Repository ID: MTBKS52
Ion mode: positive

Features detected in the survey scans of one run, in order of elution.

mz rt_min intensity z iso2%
708.496 17.76 2.9e1 - -
507.448 17.76 2.8e1 - -
143.067 17.76 1.6e1 - -
574.517 17.77 8.4e1 - -
553.532 17.77 8.0e1 - -
631.573 17.77 7.7e1 - -
661.622 17.77 7.3e1 - -
675.618 17.77 7.0e1 - -
567.542 17.77 6.4e1 - -
629.559 17.77 6.0e1 - -
684.611 17.77 5.8e1 - -
905.730 17.77 5.3e1 - -
687.628 17.77 5.3e1 - -
720.702 17.77 5.2e1 - -
511.485 17.77 3.4e1 - -
421.321 17.77 3.3e1 - -
105.954 17.77 3.2e1 - -
519.451 17.77 3.0e1 - -
540.528 17.77 8.4e1 - -
692.686 17.77 7.8e1 - -
265.961 17.77 7.1e1 - -
642.576 17.77 7.0e1 - -
577.525 17.77 6.2e1 - -
716.684 17.77 5.8e1 - -
512.507 17.77 5.1e1 - -
537.502 17.77 5.0e1 - -
627.538 17.77 5.0e1 - -
598.607 17.77 4.8e1 - -
653.554 17.77 3.7e1 - -
527.532 17.77 3.4e1 - -
484.466 17.77 3.3e1 - -
486.488 17.77 2.2e1 - -
652.645 17.78 8.1e1 - -
595.572 17.78 7.2e1 - -
115.082 17.78 5.9e1 - -
673.621 17.78 5.9e1 - -
691.665 17.78 5.5e1 - -
671.608 17.78 5.2e1 - -
702.656 17.79 5.7e1 - -
105.951 17.79 4.1e1 - -
665.644 17.80 5.7e1 - -
107.956 17.82 4.9e1 - -
121.957 17.82 4.7e1 - -
104.503 17.83 3.0e1 - -
505.704 17.83 2.5e1 - -
358.800 17.83 6.9e1 - -
169.975 17.83 6.7e1 - -
126.965 17.83 5.0e1 - -
178.988 17.83 3.9e1 - -
286.874 17.84 3.7e1 - -
108.958 17.84 2.5e1 - -
163.987 17.84 2.5e1 - -
165.980 17.85 6.2e1 - -
520.695 17.85 3.4e1 - -
391.779 17.86 3.1e1 - -
516.723 17.86 1.9e1 - -
109.017 17.86 1.5e1 - -
304.871 17.87 3.5e1 - -
341.796 17.87 3.3e1 - -
139.461 17.87 1.5e1 - -
239.886 17.88 5.9e1 - -
313.803 17.88 3.8e1 - -
460.735 17.88 2.4e1 - -
488.726 17.88 1.5e1 - -
296.849 17.88 1.9e1 - -
508.705 17.89 1.6e1 - -
384.783 17.89 1.5e1 - -
201.973 17.90 7.4e1 - -
156.960 17.90 5.3e1 - -
273.890 17.90 2.5e1 - -
112.955 17.91 8.1e1 - -
159.960 17.91 6.2e1 - -
246.863 17.91 3.5e1 - -
408.775 17.92 5.1e1 - -
246.856 17.92 4.4e1 - -
453.769 17.92 3.9e1 - -
263.859 17.92 3.3e1 - -
117.934 17.92 3.0e1 - -
110.517 17.93 3.2e1 - -
422.779 17.93 1.7e1 - -
147.964 17.94 6.7e1 - -
187.955 17.94 2.4e1 - -
125.467 17.94 1.8e1 - -
566.663 17.94 1.5e1 - -
145.977 17.95 1.6e1 - -
338.834 17.96 6.8e1 - -
171.988 17.96 6.2e1 - -
144.979 17.96 3.9e1 - -
307.840 17.96 2.5e1 - -
652.645 17.96 1.8e1 - -
310.837 17.97 4.9e1 - -
350.857 17.97 4.1e1 - -
309.834 17.97 3.3e1 - -
131.967 17.97 1.8e1 - -
210.921 17.98 5.8e1 - -
386.824 17.98 5.0e1 - -
276.876 17.99 1.7e1 - -
236.942 17.99 4.3e1 - -
249.382 17.99 2.3e1 - -
136.456 17.99 1.8e1 - -
345.833 17.99 1.7e1 - -
275.885 18.00 3.7e1 - -
165.444 18.01 5.1e1 - -
185.954 18.01 4.8e1 - -
133.970 18.01 3.1e1 - -
103.951 18.01 1.6e1 - -
114.964 18.02 7.3e1 - -
410.767 18.02 2.6e1 - -
503.753 18.02 2.0e1 - -
127.450 18.02 1.4e1 - -
144.932 18.04 2.1e1 - -
131.930 18.04 1.7e1 - -
334.863 18.05 6.4e1 - -
149.951 18.05 3.2e1 - -
225.892 18.05 2.5e1 - -
125.464 18.05 2.1e1 - -
125.467 18.06 1.8e1 - -
139.961 18.07 5.1e1 - -
176.970 18.07 1.6e1 - -
338.839 18.08 5.3e1 - -
455.754 18.08 2.1e1 - -
115.965 18.09 3.9e1 - -
369.749 18.09 1.6e1 - -
110.517 18.09 1.5e1 - -
131.926 18.10 1.7e1 - -
310.836 18.10 4.1e1 - -
153.942 18.10 1.7e1 - -
275.878 18.11 2.5e1 - -
241.874 18.11 2.2e1 - -
287.880 18.14 5.7e1 - -
259.881 18.14 2.9e1 - -
112.957 18.15 3.7e1 - -
310.844 18.16 3.3e1 - -
318.796 18.16 1.6e1 - -
193.914 18.16 8.5e1 - -
186.952 18.17 7.7e1 - -
410.768 18.17 2.1e1 - -
142.959 18.19 7.4e1 - -
293.838 18.19 3.7e1 - -
291.847 18.19 2.1e1 - -
126.964 18.19 1.9e1 - -
339.829 18.20 1.5e1 - -
114.965 18.21 5.7e1 - -
139.964 18.21 6.0e1 - -
145.926 18.22 4.4e1 - -
310.838 18.22 2.8e1 - -
131.969 18.22 1.5e1 - -
182.976 18.24 6.7e1 - -
111.969 18.24 4.5e1 - -
117.929 18.26 2.2e1 - -
140.950 18.26 2.0e1 - -
363.782 18.26 1.9e1 - -
338.834 18.30 3.7e1 - -
145.931 18.31 3.9e1 - -
263.856 18.31 2.6e1 - -
408.783 18.31 1.8e1 - -
112.951 18.32 2.6e1 - -
156.961 18.32 1.5e1 - -
139.960 18.33 4.9e1 - -
143.957 18.34 4.2e1 - -
165.442 18.35 1.9e1 - -
117.932 18.36 2.7e1 - -
287.879 18.36 2.1e1 - -
111.018 18.36 1.5e1 - -
338.838 18.37 3.1e1 - -
263.864 18.37 2.2e1 - -
293.838 18.37 2.3e1 - -
118.939 18.39 2.6e1 - -
276.891 18.40 1.4e1 - -
114.962 18.43 2.5e1 - -
115.960 18.43 1.7e1 - -
234.945 18.44 2.0e1 - -
184.980 18.44 1.7e1 - -
111.965 18.44 1.6e1 - -
258.878 18.46 5.0e1 - -
114.957 18.47 1.9e1 - -
408.775 18.50 1.9e1 - -
135.942 18.50 1.6e1 - -
111.969 18.52 1.8e1 - -
135.946 18.53 1.9e1 - -
139.959 18.54 3.1e1 - -
139.963 18.56 3.9e1 - -
145.927 18.57 4.2e1 - -
118.942 18.57 4.0e1 - -
193.918 18.57 2.7e1 - -
246.852 18.58 1.8e1 - -
408.784 18.58 1.6e1 - -
193.913 18.60 3.0e1 - -
139.958 18.61 2.9e1 - -
310.840 18.61 1.5e1 - -
100.930 18.62 1.5e1 - -
142.961 18.63 3.0e1 - -
111.965 18.63 1.5e1 - -
114.964 18.64 2.2e1 - -
128.951 18.66 5.3e1 - -
146.934 18.66 1.9e1 - -
142.957 18.68 3.2e1 - -
100.927 18.68 1.5e1 - -
145.929 18.71 4.9e1 - -
143.954 18.71 3.4e1 - -
